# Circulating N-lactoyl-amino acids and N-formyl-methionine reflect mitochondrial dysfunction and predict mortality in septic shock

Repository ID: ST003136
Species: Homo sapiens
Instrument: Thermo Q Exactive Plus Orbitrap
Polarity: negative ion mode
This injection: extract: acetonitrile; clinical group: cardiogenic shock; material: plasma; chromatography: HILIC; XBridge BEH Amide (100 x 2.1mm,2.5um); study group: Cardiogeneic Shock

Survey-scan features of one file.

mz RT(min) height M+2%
377.197 1.49 7.8e4 -
148.924 1.49 7.8e4 -
242.985 1.49 6.6e4 -
90.010 1.49 5.0e4 -
593.479 1.51 5.3e5 -
473.364 1.51 5.1e5 -
823.561 1.51 4.8e5 -
309.171 1.51 4.2e5 -
93.035 1.51 4.0e5 -
772.529 1.51 3.3e5 -
220.147 1.51 3.0e5 -
838.561 1.51 2.8e5 -
482.295 1.51 2.7e5 -
573.453 1.51 2.5e5 -
162.020 1.51 2.1e5 -
575.469 1.51 2.0e5 -
265.181 1.51 1.8e5 -
195.066 1.51 1.4e5 -
491.229 1.51 1.4e5 -
378.192 1.51 1.3e5 -
447.350 1.51 1.3e5 -
222.158 1.51 1.3e5 -
312.254 1.51 1.3e5 -
404.208 1.51 1.3e5 -
200.039 1.51 1.2e5 -
577.484 1.51 9.7e4 -
480.279 1.51 8.8e4 -
589.448 1.51 8.8e4 -
152.986 1.51 8.0e4 -
854.588 1.51 7.8e4 -
93.512 1.51 7.8e4 -
242.140 1.51 7.6e4 -
269.140 1.51 6.1e4 -
746.514 1.53 7.5e5 -
163.076 1.53 6.4e5 -
774.545 1.53 4.4e5 -
191.108 1.53 3.6e5 -
173.072 1.53 3.4e5 -
219.114 1.53 3.3e5 -
790.538 1.53 3.2e5 -
